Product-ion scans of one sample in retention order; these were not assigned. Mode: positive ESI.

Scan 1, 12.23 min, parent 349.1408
mzs = np.array([335.029,317.128,302.965,289.133,272.982,242.931,219.090,207.059,165.048,164.042])
intensities = np.array([637,999,463,332,456,218,459,311,453,222])

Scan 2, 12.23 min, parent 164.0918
mzs = np.array([150.969,132.958,119.019,117.946,104.963,101.008,99.935,90.948,88.968,72.937])
intensities = np.array([229,321,819,521,999,298,571,219,418,203])

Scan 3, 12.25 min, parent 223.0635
mzs = np.array([223.063,209.011,207.032,177.964,163.977,163.028,149.022,145.966,84.959,73.047])
intensities = np.array([999,204,248,68,39,40,32,66,49,35])

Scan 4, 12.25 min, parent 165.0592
mzs = np.array([138.030,134.996,121.016,120.981,120.020,116.986,106.964,104.948,102.970,84.960])
intensities = np.array([38,74,84,52,170,74,157,159,141,999])

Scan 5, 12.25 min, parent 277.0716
mzs = np.array([277.072,262.983,262.929,259.272,249.936,248.936,231.054,133.104,84.960,57.070])
intensities = np.array([999,31,56,35,20,52,36,20,35,21])

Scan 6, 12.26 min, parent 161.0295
mzs = np.array([147.041,146.972,133.025,132.958,129.030,127.034,115.014,114.948,113.019,96.938])
intensities = np.array([134,136,203,154,949,453,999,97,146,156])

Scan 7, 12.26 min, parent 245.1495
mzs = np.array([245.149,231.970,217.953,213.958,204.071,201.922,199.943,189.048,183.912,157.097])
intensities = np.array([999,80,153,84,89,133,72,223,261,106])

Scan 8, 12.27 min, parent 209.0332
mzs = np.array([181.005,177.009,162.996,144.990,102.970,100.958,98.986,84.960])
intensities = np.array([34,55,235,86,135,37,51,999])

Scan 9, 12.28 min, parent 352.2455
mzs = np.array([352.243,338.909,318.244,301.215,276.972,274.979,266.171,252.154,222.145,139.015])
intensities = np.array([999,15,17,21,23,45,34,31,26,22])

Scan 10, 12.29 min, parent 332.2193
mzs = np.array([332.222,304.262,301.076,176.989,108.898,98.984,83.049])
intensities = np.array([999,10,11,24,9,130,9])

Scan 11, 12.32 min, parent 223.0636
mzs = np.array([223.062,209.011,207.032,191.022,177.965,163.977,163.027,149.023,145.966,84.959])
intensities = np.array([999,193,245,41,35,36,38,38,54,35])

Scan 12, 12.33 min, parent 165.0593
mzs = np.array([138.030,134.996,121.016,120.981,120.020,116.986,106.964,104.948,102.970,84.960])
intensities = np.array([40,71,100,55,174,70,162,165,148,999])

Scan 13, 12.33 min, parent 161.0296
mzs = np.array([147.041,146.973,133.025,132.958,129.030,127.034,115.014,114.949,113.019,96.938])
intensities = np.array([134,142,196,145,983,445,999,91,146,152])

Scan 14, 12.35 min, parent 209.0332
mzs = np.array([181.004,177.009,162.997,162.959,144.990,120.981,102.970,100.958,98.986,84.960])
intensities = np.array([39,62,257,31,75,41,158,37,44,999])

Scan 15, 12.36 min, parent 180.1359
mzs = np.array([134.996,120.981,116.986,102.970,84.960])
intensities = np.array([105,43,96,158,999])

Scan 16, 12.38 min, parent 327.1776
mzs = np.array([327.177,317.039,299.028,250.999,174.992,98.984])
intensities = np.array([999,16,32,21,127,425])

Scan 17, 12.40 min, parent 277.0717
mzs = np.array([277.072,262.986,262.929,248.936,235.170,231.923,231.055,218.051,173.077,84.960])
intensities = np.array([999,18,34,28,18,18,25,34,17,26])

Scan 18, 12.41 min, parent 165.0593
mzs = np.array([152.969,134.996,121.016,120.981,120.020,116.986,106.964,104.948,102.970,84.960])
intensities = np.array([41,78,93,62,187,69,169,164,152,999])

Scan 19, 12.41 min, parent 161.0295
mzs = np.array([147.041,146.973,133.025,132.958,129.030,127.035,115.015,114.948,113.019,96.938])
intensities = np.array([129,143,186,147,998,417,999,93,134,142])

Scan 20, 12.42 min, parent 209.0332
mzs = np.array([181.006,177.009,162.996,144.990,120.981,102.970,100.958,98.986,84.960])
intensities = np.array([35,57,263,83,37,150,34,46,999])

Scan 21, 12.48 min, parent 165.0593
mzs = np.array([134.996,121.016,120.981,120.020,116.986,106.964,105.965,104.948,102.970,84.960])
intensities = np.array([64,92,41,188,76,161,40,164,124,999])

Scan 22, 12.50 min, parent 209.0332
mzs = np.array([181.004,177.007,162.996,144.990,120.981,102.970,100.958,98.986,84.960])
intensities = np.array([40,49,244,78,32,149,33,43,999])

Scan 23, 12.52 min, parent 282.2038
mzs = np.array([282.205,265.181,254.933,250.178,236.921,235.911,221.903,162.922,84.959])
intensities = np.array([999,26,28,202,58,38,24,17,35])

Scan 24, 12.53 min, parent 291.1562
mzs = np.array([291.154,277.919,249.101,245.110,243.250,231.090,213.080,176.081,84.959,56.965])
intensities = np.array([999,50,204,105,64,690,212,63,67,149])

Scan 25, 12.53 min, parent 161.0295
mzs = np.array([147.041,146.973,133.025,132.958,129.030,127.035,115.014,114.948,113.019,96.938])
intensities = np.array([115,108,164,123,935,404,999,94,139,142])

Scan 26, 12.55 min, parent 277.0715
mzs = np.array([277.073,249.100,245.152,235.168,235.085,231.088,217.073,213.081,179.106,56.965])
intensities = np.array([999,119,313,924,125,512,92,164,124,117])

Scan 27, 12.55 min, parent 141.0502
mzs = np.array([127.034,123.056,113.019,99.003,98.942,96.963,95.008,82.947,75.100])
intensities = np.array([999,49,685,49,36,80,64,42,40])

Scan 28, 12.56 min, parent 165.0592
mzs = np.array([152.970,134.996,121.016,120.980,120.020,116.986,106.964,104.948,102.970,84.960])
intensities = np.array([44,73,94,60,202,72,177,174,142,999])

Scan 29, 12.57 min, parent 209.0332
mzs = np.array([181.003,177.008,162.996,144.990,120.981,102.970,100.958,98.986,84.960])
intensities = np.array([34,58,266,78,43,168,36,43,999])

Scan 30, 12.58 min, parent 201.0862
mzs = np.array([201.083,172.976,168.981,159.013,154.965,136.954,124.954,108.959,106.943,93.936])
intensities = np.array([445,171,121,194,999,212,119,842,586,120])

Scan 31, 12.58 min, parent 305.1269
mzs = np.array([259.084,249.101,241.074,231.090,213.079,195.068,90.948,84.960,56.965,55.935])
intensities = np.array([397,127,274,999,898,127,125,332,149,122])

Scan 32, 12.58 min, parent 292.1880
mzs = np.array([292.189,277.921,261.887,250.104,246.113,233.101,232.094,231.089,214.083,56.965])
intensities = np.array([999,31,44,87,51,33,321,110,97,89])

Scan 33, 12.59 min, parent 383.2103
mzs = np.array([369.194,351.183,249.100,231.090,213.079,195.069,137.057,123.041,121.062,56.965])
intensities = np.array([213,243,183,999,693,107,254,189,237,259])

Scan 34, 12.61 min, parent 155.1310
mzs = np.array([141.013,127.034,123.003,122.975,113.019,108.959,106.944,99.003,95.008,60.081])
intensities = np.array([539,122,85,38,999,170,160,105,62,187])

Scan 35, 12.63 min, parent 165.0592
mzs = np.array([138.030,134.996,121.016,120.981,120.020,116.986,106.964,104.948,102.970,84.960])
intensities = np.array([50,69,98,47,213,74,176,178,137,999])

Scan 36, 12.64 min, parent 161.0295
mzs = np.array([147.041,147.015,146.973,133.025,132.958,129.030,127.034,115.014,113.019,96.937])
intensities = np.array([124,89,122,176,118,979,443,999,135,138])

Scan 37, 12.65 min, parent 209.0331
mzs = np.array([181.003,177.007,162.992,144.985,120.981,102.970,100.958,98.987,84.960])
intensities = np.array([35,51,253,75,40,146,34,45,999])

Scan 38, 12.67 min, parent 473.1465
mzs = np.array([473.145,418.089,417.084,410.177,409.298,409.174,266.978,253.057,205.024,64.977])
intensities = np.array([999,7,63,13,5,128,19,6,33,6])

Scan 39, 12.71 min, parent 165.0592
mzs = np.array([134.996,121.015,120.981,120.020,116.986,106.964,104.948,102.970,95.049,84.960])
intensities = np.array([68,92,54,216,73,185,180,141,128,999])

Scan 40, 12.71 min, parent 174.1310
mzs = np.array([174.129,161.010,160.962,160.014,159.016,142.949,132.082,131.982,118.068,98.959])
intensities = np.array([999,208,55,411,47,43,88,36,90,204])

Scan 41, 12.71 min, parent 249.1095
mzs = np.array([249.108,238.916,234.920,221.033,220.906,203.023,202.896,192.912,174.900,84.960])
intensities = np.array([999,157,186,123,877,217,310,247,164,130])

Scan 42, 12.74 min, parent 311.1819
mzs = np.array([297.070,84.960,60.081])
intensities = np.array([60,117,999])

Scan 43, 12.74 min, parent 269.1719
mzs = np.array([269.173,254.927,240.908,237.146,222.900,210.898,208.961,165.163,109.101,84.960])
intensities = np.array([999,42,217,965,107,56,57,42,44,90])

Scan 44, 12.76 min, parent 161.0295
mzs = np.array([147.041,147.015,146.973,133.025,132.959,129.030,127.034,115.015,113.019,96.938])
intensities = np.array([116,85,133,177,111,951,421,999,141,143])

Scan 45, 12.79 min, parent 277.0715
mzs = np.array([277.071,262.928,248.934,245.155,231.054,140.140,139.135,123.081,121.102,84.960])
intensities = np.array([999,63,41,44,77,110,36,38,38,67])

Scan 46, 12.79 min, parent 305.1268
mzs = np.array([231.089,193.001,178.986,160.976,150.992,139.134,132.980,114.970,90.976,84.960])
intensities = np.array([148,156,999,634,394,138,359,231,179,436])

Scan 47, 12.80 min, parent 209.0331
mzs = np.array([181.004,177.008,162.996,144.985,120.980,102.970,100.958,98.987,84.960])
intensities = np.array([36,63,270,77,32,145,36,40,999])

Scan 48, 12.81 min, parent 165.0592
mzs = np.array([138.030,134.996,121.016,120.981,120.020,116.986,106.964,104.948,102.970,84.960])
intensities = np.array([55,74,112,60,225,66,197,191,146,999])

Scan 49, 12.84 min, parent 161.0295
mzs = np.array([147.040,146.973,133.025,132.958,129.030,127.034,115.014,114.948,113.019,96.938])
intensities = np.array([120,119,167,120,987,438,999,89,135,141])

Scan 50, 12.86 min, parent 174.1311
mzs = np.array([174.129,161.010,160.962,160.014,159.015,142.949,132.082,131.982,118.067,98.959])
intensities = np.array([999,228,72,457,53,47,101,47,78,249])

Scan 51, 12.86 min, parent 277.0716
mzs = np.array([277.071,262.928,248.933,235.168,231.927,231.051,140.140,123.082,95.086,84.960])
intensities = np.array([999,108,72,49,49,68,81,57,55,97])

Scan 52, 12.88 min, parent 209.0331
mzs = np.array([181.004,177.007,162.995,144.989,144.985,102.970,100.958,98.986,84.960])
intensities = np.array([30,48,220,91,89,118,38,47,999])

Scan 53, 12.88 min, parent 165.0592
mzs = np.array([138.031,134.996,121.016,120.981,120.020,116.986,106.964,104.948,102.970,84.960])
intensities = np.array([52,61,107,49,231,69,190,208,125,999])

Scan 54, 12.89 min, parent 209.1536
mzs = np.array([209.153,181.004,177.008,162.995,144.984,102.970,100.958,98.986,84.960])
intensities = np.array([714,31,51,232,87,126,40,44,999])

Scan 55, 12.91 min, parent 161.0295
mzs = np.array([147.041,147.015,146.973,133.025,132.959,129.030,127.035,115.015,113.019,96.938])
intensities = np.array([128,82,134,183,113,995,422,999,145,140])

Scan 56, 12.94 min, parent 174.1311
mzs = np.array([174.129,161.010,160.961,160.014,159.016,142.949,132.081,131.982,118.067,98.959])
intensities = np.array([999,226,79,453,51,49,102,50,72,271])

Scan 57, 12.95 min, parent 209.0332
mzs = np.array([181.006,177.007,162.996,144.985,120.981,102.970,100.958,98.986,84.960])
intensities = np.array([32,58,265,72,40,157,41,40,999])

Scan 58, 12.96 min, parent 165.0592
mzs = np.array([138.030,134.996,121.016,120.980,120.020,116.986,106.964,104.948,102.970,84.960])
intensities = np.array([56,71,115,57,243,73,211,207,145,999])

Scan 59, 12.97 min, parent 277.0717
mzs = np.array([277.074,262.928,249.936,248.932,231.054,221.118,165.126,135.116,121.101,84.960])
intensities = np.array([999,152,96,130,114,118,76,83,74,126])

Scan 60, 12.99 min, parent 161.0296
mzs = np.array([147.041,146.973,133.025,132.959,129.030,127.035,115.015,114.948,113.019,96.938])
intensities = np.array([125,119,184,131,967,438,999,81,143,124])

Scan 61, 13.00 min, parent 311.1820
mzs = np.array([294.223,265.941,264.874,250.940,237.112,232.929,209.117,84.960,69.070,60.081])
intensities = np.array([44,72,60,64,52,66,56,121,38,999])

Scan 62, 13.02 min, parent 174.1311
mzs = np.array([174.129,161.010,160.961,160.014,159.015,142.949,132.081,131.982,118.067,98.959])
intensities = np.array([999,233,80,438,52,46,105,47,75,277])

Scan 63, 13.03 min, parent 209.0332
mzs = np.array([181.003,177.008,162.996,144.989,144.985,120.981,102.970,100.958,98.987,84.960])
intensities = np.array([32,53,251,70,70,36,141,39,36,999])

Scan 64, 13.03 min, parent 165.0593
mzs = np.array([152.969,138.030,134.996,121.016,120.020,116.986,106.964,104.948,102.970,84.960])
intensities = np.array([57,59,69,126,265,77,227,236,148,999])

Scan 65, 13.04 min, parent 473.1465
mzs = np.array([473.145,410.176,409.174,60.081])
intensities = np.array([999,55,474,437])

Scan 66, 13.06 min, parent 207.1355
mzs = np.array([207.137,192.971,178.956,165.007,164.978,160.960,146.967,142.950,98.959,84.960])
intensities = np.array([600,468,585,171,269,951,229,578,999,558])

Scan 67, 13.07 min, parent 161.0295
mzs = np.array([147.041,147.015,146.973,133.025,132.959,129.030,127.035,115.015,113.019,96.938])
intensities = np.array([136,82,115,202,120,979,431,999,150,118])

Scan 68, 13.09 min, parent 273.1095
mzs = np.array([258.899,255.214,209.207,202.909,183.910,182.938,140.143,139.135,96.080,84.958])
intensities = np.array([115,999,101,90,93,97,185,937,128,81])

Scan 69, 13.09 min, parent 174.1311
mzs = np.array([174.129,161.010,160.962,160.014,159.016,142.950,132.081,131.982,118.068,98.959])
intensities = np.array([999,225,73,466,50,55,105,48,69,263])

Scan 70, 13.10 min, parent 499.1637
mzs = np.array([499.163,471.167,453.156,365.091,251.061,185.011,161.012,143.002,124.991,98.975])
intensities = np.array([999,558,416,327,253,362,191,516,326,473])

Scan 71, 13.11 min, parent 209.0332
mzs = np.array([181.003,177.008,162.995,162.959,144.990,120.981,102.970,100.958,98.987,84.960])
intensities = np.array([35,53,256,31,76,36,141,32,38,999])

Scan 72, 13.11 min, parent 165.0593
mzs = np.array([134.996,121.016,120.981,120.020,116.986,106.964,104.948,102.970,91.939,84.960])
intensities = np.array([73,128,56,242,74,215,213,138,53,999])

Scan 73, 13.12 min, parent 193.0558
mzs = np.array([178.964,165.975,165.023,164.978,150.968,147.965,147.012,132.955,119.018,103.939])
intensities = np.array([391,362,280,321,420,561,999,810,274,387])

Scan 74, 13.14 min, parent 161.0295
mzs = np.array([147.041,147.016,146.973,133.025,132.958,129.030,127.035,115.015,113.019,96.938])
intensities = np.array([122,85,111,168,112,987,432,999,148,121])

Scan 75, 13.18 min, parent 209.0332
mzs = np.array([181.003,177.008,162.996,162.959,144.985,120.981,102.970,100.958,98.986,84.960])
intensities = np.array([31,58,256,30,69,40,168,33,37,999])

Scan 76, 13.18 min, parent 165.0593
mzs = np.array([138.030,134.996,121.016,120.981,120.020,116.986,106.964,104.948,102.970,84.960])
intensities = np.array([57,72,141,55,265,76,220,227,140,999])

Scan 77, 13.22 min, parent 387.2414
mzs = np.array([373.228,369.192,355.212,265.131,251.116,247.121,234.109,233.106,215.095,197.086])
intensities = np.array([175,68,42,40,300,108,43,999,304,55])

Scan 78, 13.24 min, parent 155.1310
mzs = np.array([141.013,127.035,123.003,122.975,113.019,108.959,106.943,99.003,95.008,60.081])
intensities = np.array([566,141,83,55,999,221,218,105,53,250])

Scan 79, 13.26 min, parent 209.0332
mzs = np.array([181.004,177.008,162.995,144.990,120.981,102.970,100.958,98.986,84.960])
intensities = np.array([33,55,252,81,36,144,37,44,999])

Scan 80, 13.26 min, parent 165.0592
mzs = np.array([138.030,134.996,121.016,120.020,116.986,106.964,104.948,102.970,91.940,84.960])
intensities = np.array([59,72,141,283,76,241,237,139,57,999])

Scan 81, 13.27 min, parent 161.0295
mzs = np.array([147.041,147.015,146.973,133.025,132.959,129.030,127.035,115.015,113.019,96.938])
intensities = np.array([141,88,102,171,104,965,433,999,144,105])

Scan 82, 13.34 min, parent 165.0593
mzs = np.array([138.031,134.996,121.016,120.981,120.020,116.986,106.964,104.948,102.970,84.960])
intensities = np.array([65,72,149,62,283,69,260,244,140,999])

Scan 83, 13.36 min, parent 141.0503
mzs = np.array([127.034,127.013,123.055,113.019,99.003,96.963,95.009,82.947])
intensities = np.array([999,33,36,830,52,76,85,35])

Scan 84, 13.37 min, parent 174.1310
mzs = np.array([174.129,161.010,160.962,160.014,159.015,142.949,132.081,131.982,118.068,98.959])
intensities = np.array([999,222,77,433,46,44,109,48,63,267])

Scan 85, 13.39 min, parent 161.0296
mzs = np.array([147.041,147.015,146.973,133.025,132.959,129.030,127.034,115.014,113.019,96.938])
intensities = np.array([110,78,96,153,86,987,427,999,139,134])

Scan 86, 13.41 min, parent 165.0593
mzs = np.array([152.969,138.030,134.996,121.016,120.020,116.986,106.964,104.948,102.970,84.960])
intensities = np.array([63,67,71,148,304,81,263,265,136,999])

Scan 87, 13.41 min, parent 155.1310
mzs = np.array([141.013,127.034,123.003,122.975,113.019,108.959,106.943,99.003,95.008,60.081])
intensities = np.array([555,112,102,48,999,203,215,87,65,232])

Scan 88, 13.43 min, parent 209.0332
mzs = np.array([181.004,177.010,162.996,162.959,144.985,120.980,102.970,100.958,98.987,84.960])
intensities = np.array([31,56,229,31,71,32,145,40,36,999])

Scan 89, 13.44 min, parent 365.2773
mzs = np.array([365.280,351.152,308.279,307.272,295.087,263.218,262.213,240.232,238.144,126.053])
intensities = np.array([999,21,30,361,25,18,322,190,29,317])

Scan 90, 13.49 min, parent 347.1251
mzs = np.array([347.125,333.158,315.145,297.135,233.066,207.052,179.057,135.116,90.977,88.953])
intensities = np.array([999,117,472,70,50,92,39,94,80,248])

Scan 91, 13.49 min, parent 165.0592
mzs = np.array([138.030,134.996,121.016,120.980,120.020,116.986,106.964,104.948,102.970,84.960])
intensities = np.array([79,72,174,78,334,76,292,286,151,999])

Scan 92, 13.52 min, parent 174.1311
mzs = np.array([174.129,161.010,160.961,160.014,159.015,142.949,132.081,131.982,118.068,98.959])
intensities = np.array([999,189,87,408,47,51,114,47,64,282])

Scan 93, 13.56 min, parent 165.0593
mzs = np.array([138.031,134.996,121.016,120.020,116.986,106.964,104.948,102.970,91.939,84.960])
intensities = np.array([65,68,166,315,75,283,276,133,63,999])

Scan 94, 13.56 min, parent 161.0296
mzs = np.array([147.041,147.015,146.973,133.025,132.958,129.030,127.034,115.014,113.019,96.938])
intensities = np.array([111,94,92,152,71,951,434,999,137,116])

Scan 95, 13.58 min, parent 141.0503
mzs = np.array([127.034,127.012,113.019,99.003,96.963,95.008,82.947])
intensities = np.array([999,40,702,39,80,67,36])

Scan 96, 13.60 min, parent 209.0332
mzs = np.array([181.003,177.008,162.995,144.983,120.981,102.970,100.958,98.987,84.960])
intensities = np.array([35,61,244,78,31,134,44,36,999])

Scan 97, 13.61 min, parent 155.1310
mzs = np.array([141.013,127.034,123.003,122.975,113.019,108.959,106.943,99.003,95.008,60.081])
intensities = np.array([540,124,97,58,999,232,226,112,64,228])

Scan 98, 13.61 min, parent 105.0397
mzs = np.array([91.057,88.075,70.065,60.045])
intensities = np.array([94,999,660,90])

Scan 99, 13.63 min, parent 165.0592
mzs = np.array([138.030,134.996,121.016,120.020,116.986,106.964,104.948,102.970,84.960,70.980])
intensities = np.array([68,67,160,314,65,273,275,128,999,67])

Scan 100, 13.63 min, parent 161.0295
mzs = np.array([147.041,147.015,146.974,133.025,132.959,129.030,127.035,115.015,113.019,96.938])
intensities = np.array([117,93,99,163,87,999,443,999,145,110])

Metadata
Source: Mus musculus
MS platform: Q Exactive HF
Study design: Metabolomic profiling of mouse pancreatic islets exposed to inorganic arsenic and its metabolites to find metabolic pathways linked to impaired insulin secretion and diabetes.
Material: pancreatic islets
Title: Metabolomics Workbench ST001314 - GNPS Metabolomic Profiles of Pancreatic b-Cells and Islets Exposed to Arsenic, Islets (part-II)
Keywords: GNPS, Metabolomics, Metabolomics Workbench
